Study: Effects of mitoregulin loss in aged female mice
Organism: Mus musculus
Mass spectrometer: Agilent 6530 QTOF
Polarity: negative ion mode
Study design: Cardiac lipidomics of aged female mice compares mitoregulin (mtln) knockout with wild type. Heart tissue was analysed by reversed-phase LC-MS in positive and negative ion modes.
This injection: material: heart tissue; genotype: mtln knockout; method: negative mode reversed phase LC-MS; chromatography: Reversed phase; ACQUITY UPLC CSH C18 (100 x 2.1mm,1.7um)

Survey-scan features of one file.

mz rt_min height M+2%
769.5 6.04 1.1e3 -
566.4 6.05 1.9e4 6
834.5 6.08 1.9e3 17
771.5 6.09 1.4e4 10
898.6 6.09 8.0e3 15
311.3 6.10 5.8e2 -
848.5 6.12 2.8e4 11
655.4 6.13 1.3e3 -
924.6 6.15 2.4e3 16
908.6 6.15 1.1e3 -
643.3 6.15 6.2e2 -
734.5 6.16 1.4e3 -
1335.7 6.16 5.6e2 -
798.5 6.17 1.1e3 -
857.5 6.18 2.5e3 17
942.5 6.21 6.2e2 -
793.5 6.22 2.7e3 23
874.6 6.24 3.6e5 12
768.5 6.24 2.0e3 -
790.5 6.25 7.6e2 -
760.5 6.28 2.3e4 11
810.5 6.28 3.9e3 16
883.5 6.28 2.6e3 16
821.5 6.28 6.5e2 -
833.5 6.29 1.0e3 -
797.5 6.29 6.4e2 -
774.5 6.30 1.5e3 -
733.5 6.31 2.0e3 -
301.2 6.32 1.9e3 -
839.4 6.34 6.0e3 28
347.2 6.34 1.2e3 -
836.5 6.37 1.2e4 12
902.5 6.37 6.4e2 -
859.5 6.38 2.2e3 15
808.5 6.38 8.2e2 -
800.5 6.40 6.2e3 12
525.5 6.41 6.8e2 -
769.5 6.42 2.2e3 -
824.5 6.44 1.1e4 -
1574.0 6.44 1.8e3 -
834.6 6.44 1.1e3 -
1592.1 6.44 1.0e3 -
786.5 6.45 2.0e5 9
850.6 6.45 4.7e4 10
900.6 6.45 2.8e3 -
795.5 6.47 7.0e2 -
736.5 6.49 1.1e3 -
970.7 6.49 8.5e2 -
876.6 6.50 6.6e3 16
862.6 6.51 4.6e3 17
745.5 6.54 5.5e4 8
718.5 6.54 1.3e3 -
996.7 6.56 5.7e2 -
858.6 6.57 2.7e3 -
826.6 6.58 7.5e4 9
748.5 6.58 2.0e3 -
623.2 6.60 8.8e2 -
491.4 6.66 9.9e2 -
762.5 6.67 1.1e4 12
812.5 6.67 6.0e3 16
736.5 6.67 2.6e3 -
860.6 6.67 1.0e3 -
773.5 6.68 4.9e3 -
820.5 6.68 5.8e2 -
838.6 6.69 1.4e3 -
747.6 6.70 6.0e4 8
788.5 6.71 1.4e4 -
774.5 6.71 8.3e3 14
733.5 6.71 9.1e2 -
740.5 6.73 2.6e4 8
1553.1 6.73 3.0e3 -
918.5 6.73 7.1e2 -
849.6 6.74 1.1e3 -
1189.8 6.76 6.5e2 -
850.6 6.77 1.2e6 15
1656.1 6.77 8.0e4 -
924.6 6.77 8.2e2 -
915.6 6.79 1.1e3 -
783.6 6.82 1.4e3 -
1682.1 6.85 4.0e3 -
1576.1 6.85 1.2e3 -
909.5 6.86 3.8e3 19
954.7 6.86 3.5e3 21
782.6 6.86 3.5e3 -
1191.8 6.86 1.4e3 -
770.5 6.87 6.4e5 11
876.6 6.87 1.4e5 11
738.5 6.87 2.3e4 -
744.5 6.88 3.6e4 20
788.5 6.88 9.4e3 -
786.5 6.88 9.3e3 -
812.5 6.88 4.6e3 -
950.6 6.88 3.2e3 22
720.5 6.88 2.8e3 17
800.5 6.88 2.7e3 -
778.5 6.88 2.1e3 -
799.5 6.88 1.3e3 -
867.6 6.88 1.1e3 -
712.5 6.88 1.0e3 -
124.0 6.88 9.4e2 -
932.5 6.88 9.2e2 -
716.5 6.88 7.7e2 -
736.5 6.88 6.7e2 -
869.6 6.88 6.1e2 -
844.5 6.89 1.0e4 15
659.5 6.89 5.9e3 11
838.5 6.89 4.2e3 26
750.5 6.89 3.4e3 19
804.5 6.89 1.2e3 -
559.5 6.89 1.1e3 -
805.5 6.89 1.0e3 -
670.5 6.89 9.0e2 -
958.5 6.89 6.8e2 -
797.5 6.89 6.0e2 -
759.5 6.90 7.3e3 14
126.9 6.90 3.6e3 -
980.7 6.90 2.8e3 26
801.6 6.90 2.5e3 -
814.5 6.90 2.3e3 -
806.5 6.90 1.3e3 -
890.6 6.90 6.2e2 -
834.5 6.92 1.7e5 11
732.5 6.92 8.9e3 12
790.5 6.92 7.3e3 13
621.3 6.93 3.5e3 -
623.3 6.93 2.1e3 -
648.3 6.93 7.8e2 -
810.6 6.93 6.3e2 -
149.0 6.93 5.9e2 -
776.5 6.94 6.5e3 -
159.1 6.94 7.0e2 -
585.3 6.95 5.3e5 23
1632.1 6.96 7.7e2 -
902.6 6.98 1.4e3 22
1608.1 6.99 5.2e3 -
826.6 7.00 4.3e5 10
1568.1 7.00 7.1e2 -
1667.1 7.00 5.8e2 -
885.5 7.01 9.7e4 10
1544.1 7.01 1.9e4 -
762.5 7.02 7.8e5 11
1526.0 7.02 1.8e4 -
821.5 7.02 7.2e3 13
1649.0 7.02 5.6e2 -
1634.1 7.03 1.7e3 -
1570.1 7.05 5.5e3 -
911.6 7.05 1.7e3 -
818.5 7.05 1.2e3 -
852.6 7.06 1.3e5 10
721.5 7.06 2.7e3 -
1660.1 7.06 6.5e2 -
1552.0 7.07 4.8e3 -
720.5 7.07 2.2e3 -
758.5 7.07 6.8e2 -
1596.1 7.08 2.2e3 -
1511.0 7.08 9.4e2 -
1520.1 7.09 1.4e3 -
1584.1 7.09 5.8e2 -
788.5 7.11 4.8e5 11
1578.1 7.11 8.0e3 -
1611.1 7.11 1.1e3 -
1642.1 7.11 6.0e2 -
1546.1 7.12 7.0e3 -
1537.0 7.12 2.8e3 -
772.5 7.12 1.2e3 -
1496.0 7.12 7.0e2 -
747.5 7.13 3.1e5 8
834.6 7.13 1.2e5 -
1592.1 7.13 2.2e3 -
1505.1 7.13 1.4e3 -
802.6 7.14 3.2e5 9
1560.1 7.14 2.9e3 -
908.6 7.14 6.7e2 -
580.5 7.15 6.1e2 -
810.5 7.17 2.5e3 18
1586.1 7.19 9.4e2 -
864.6 7.20 2.6e4 11
761.6 7.20 1.6e3 -
860.6 7.21 1.4e4 -
722.5 7.21 1.4e3 -
828.6 7.22 1.2e5 9
814.5 7.22 2.8e3 -
797.5 7.24 3.3e3 17
998.7 7.24 2.3e3 22
738.5 7.25 5.2e4 8
890.6 7.25 9.5e2 -
1522.1 7.25 5.7e2 -
836.6 7.27 4.3e4 10
553.5 7.30 2.1e3 -
786.5 7.30 1.1e3 -
764.5 7.32 8.3e4 7
862.6 7.33 5.5e3 -
797.6 7.34 4.7e4 8
852.6 7.34 3.2e4 15
796.6 7.34 1.8e3 -
887.6 7.35 3.0e3 18
810.6 7.37 1.8e4 -
791.5 7.37 3.4e3 -
714.5 7.38 1.8e4 8
1512.1 7.38 2.1e3 -
